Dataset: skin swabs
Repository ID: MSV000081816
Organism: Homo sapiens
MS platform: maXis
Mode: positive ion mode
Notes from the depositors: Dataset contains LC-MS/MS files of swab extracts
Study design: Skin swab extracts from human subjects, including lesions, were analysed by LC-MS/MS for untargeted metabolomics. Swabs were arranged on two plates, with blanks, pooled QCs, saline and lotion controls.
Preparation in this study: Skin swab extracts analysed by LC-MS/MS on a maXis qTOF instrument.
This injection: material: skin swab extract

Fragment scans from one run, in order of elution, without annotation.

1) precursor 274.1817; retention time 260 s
131.089|33
141.090|39
143.116|28
147.080|26
159.078|43
160.059|62
160.092|26
173.091|78
189.098|46
210.977|51
213.135|28
216.066|35
226.222|44
229.156|100
247.124|83
255.151|33
257.152|47
257.182|49

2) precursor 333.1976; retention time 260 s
184.162|15
188.081|15
203.105|34
216.114|14
221.004|16
253.191|16
267.178|35
269.180|14
271.204|14
287.197|20
292.092|13
298.067|14
312.099|16
313.182|21
315.193|30
317.177|16
331.192|100
333.199|29

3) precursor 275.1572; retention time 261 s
107.051|10
121.100|9
133.067|10
145.097|11
147.079|10
152.060|16
155.085|13
160.070|12
161.130|9
167.142|15
173.128|12
186.131|10
189.127|14
197.137|10
229.160|17
247.132|24
259.171|11
275.161|100

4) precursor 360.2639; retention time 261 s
85.029|42
105.032|32
201.861|28
203.130|54
228.090|46
233.122|70
254.204|49
255.207|43
256.245|54
279.179|33
283.186|40
287.154|44
301.215|45
305.206|32
323.211|34
341.028|69
344.286|100
358.210|53

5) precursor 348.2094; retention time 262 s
107.084|18
155.103|14
183.112|16
191.134|13
203.102|13
204.105|14
207.099|19
222.099|16
223.992|14
236.146|18
243.136|13
257.181|14
303.197|28
313.206|14
329.178|13
331.187|100
337.058|14
346.203|27

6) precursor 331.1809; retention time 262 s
145.074|16
157.100|19
171.074|12
203.105|100
204.113|25
213.166|13
214.131|12
215.111|21
221.154|13
225.100|14
255.133|12
267.173|29
269.192|28
276.096|13
285.187|27
305.207|16
313.175|17
315.184|18

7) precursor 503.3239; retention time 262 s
89.062|64
134.092|44
177.110|100
189.035|40
189.124|64
193.054|50
220.098|64
255.022|48
311.060|49
325.125|43
332.146|44
395.996|38
405.162|61
413.172|49
437.230|39
439.088|50
467.309|38
501.258|70

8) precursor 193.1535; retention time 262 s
111.082|100
119.082|67
147.121|81
175.161|86

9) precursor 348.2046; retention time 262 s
175.114|23
201.129|20
203.110|26
205.124|27
235.131|26
244.178|19
245.112|21
249.156|20
261.149|24
285.180|76
291.152|19
301.185|21
328.241|22
330.168|20
331.192|100
332.149|22
332.198|44
346.196|28

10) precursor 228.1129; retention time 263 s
111.041|11
129.054|100
147.120|36
150.103|25
175.155|28
193.154|8
199.078|38
211.126|38
212.176|24

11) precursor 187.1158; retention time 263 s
127.092|100
147.101|76
163.092|16
163.114|77

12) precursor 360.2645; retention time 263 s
85.028|40
97.099|18
140.065|45
145.049|100
223.124|25
227.193|37
255.256|62
256.219|19
279.163|36
281.198|27
283.198|56
302.214|25
318.099|41
328.869|47
342.259|41
343.191|43
345.238|50
358.212|24

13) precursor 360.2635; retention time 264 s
144.101|48
203.132|30
203.183|34
229.099|48
238.085|48
247.172|46
254.204|83
263.222|34
270.206|27
295.184|56
299.168|31
303.220|100
310.159|54
314.221|36
314.281|53
327.217|43
341.197|33
358.294|32

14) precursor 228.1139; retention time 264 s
145.940|100

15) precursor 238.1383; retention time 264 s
95.098|13
152.985|13
162.085|13
171.111|11
175.145|8
177.166|11
178.100|10
178.124|100
179.127|45
182.134|7
183.102|5
187.122|12
206.095|11
226.216|10

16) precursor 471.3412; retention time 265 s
89.062|9
127.090|16
143.104|9
168.103|12
171.112|45
172.115|23
226.215|100
243.189|10
246.141|10
283.140|9
299.230|9
300.165|12
345.197|9
348.188|13
352.292|11
447.156|9
453.348|18
457.290|18

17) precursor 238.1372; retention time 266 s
80.949|14
93.069|17
110.102|6
171.120|27
178.124|100
179.124|20
221.153|19
222.161|15

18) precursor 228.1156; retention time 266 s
83.026|83
97.868|19
107.085|50
117.073|67
133.065|86
135.115|100
174.988|20
175.144|74
176.146|59
178.992|58
193.165|94
209.187|66
211.167|60

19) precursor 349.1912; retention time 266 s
117.071|40
182.953|25
187.109|29
219.166|27
225.169|32
241.192|37
258.863|27
261.223|32
269.188|25
285.188|78
285.223|31
302.058|26
302.179|28
303.202|33
304.197|31
331.189|100
333.194|50
340.178|32

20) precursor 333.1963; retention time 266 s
118.009|70
147.116|57
163.114|77
210.139|71
213.090|54
227.177|75
238.166|55
252.216|64
257.188|66
261.192|55
269.149|66
271.202|61
289.237|62
295.231|71
299.179|54
315.158|52
315.195|83
317.210|100

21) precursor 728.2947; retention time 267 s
133.089|21
193.043|18
221.135|22
268.190|17
297.030|16
313.044|19
341.085|16
375.210|100
377.194|26
385.090|51
467.204|22
693.386|19
711.288|26
724.669|19
725.461|76
726.269|19
726.369|19
726.472|59

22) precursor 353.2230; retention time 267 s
95.085|14
103.077|13
167.104|10
179.110|11
187.143|11
201.160|12
219.141|12
243.213|54
260.208|9
270.190|20
271.208|40
288.202|11
289.215|70
318.224|8
333.207|14
334.211|14
335.224|100
336.227|29

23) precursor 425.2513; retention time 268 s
115.040|5
176.096|6
205.050|4
226.217|14
243.095|11
270.243|100
271.245|27
285.268|5
292.239|4
321.256|4
327.211|4
337.131|5
367.264|5
380.315|5
389.297|4
395.229|6
401.736|7
407.256|4

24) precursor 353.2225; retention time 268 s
107.093|25
159.118|24
161.138|24
165.095|22
167.106|21
203.106|26
243.208|38
271.208|53
272.209|25
273.190|21
287.204|21
289.214|69
317.211|19
319.219|19
333.209|20
335.223|100
336.230|36
351.217|34

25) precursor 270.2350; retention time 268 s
95.084|100
96.904|29
108.935|27
165.094|76
193.161|53
207.221|95
226.216|64
235.150|71
242.101|28
251.145|72
251.198|71
255.165|57

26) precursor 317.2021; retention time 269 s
109.094|21
123.117|56
145.098|22
163.110|21
185.133|27
197.133|27
201.176|25
211.151|31
233.120|31
243.209|22
253.159|31
253.196|100
254.203|30
255.210|22
271.207|83
299.196|70
300.200|26
301.213|29

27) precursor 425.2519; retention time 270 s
101.061|14
140.067|19
200.053|48
218.011|16
223.106|12
226.218|35
238.138|12
242.165|22
270.239|23
270.280|15
271.239|15
323.259|11
363.200|13
367.258|100
368.267|12
381.274|13
410.290|14
423.237|22

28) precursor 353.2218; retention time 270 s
121.103|10
145.103|10
159.117|14
173.135|11
179.144|8
203.180|8
243.209|48
244.211|15
259.202|9
261.219|42
262.221|13
271.204|40
289.218|100
290.220|14
307.224|38
308.232|10
335.223|81
336.225|24

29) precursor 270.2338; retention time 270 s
120.024|79
121.099|73
140.987|41
157.045|17
185.077|45
197.044|65
199.097|60
226.208|53
247.109|100
249.008|42
254.246|37

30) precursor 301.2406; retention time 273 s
96.094|2
119.084|2
226.217|100
227.222|11
230.216|2
236.240|2
236.252|2
254.250|2
255.242|2
257.194|2
266.249|9
266.287|3
267.227|2
267.264|2
270.245|2
283.178|2
284.223|17
299.267|2
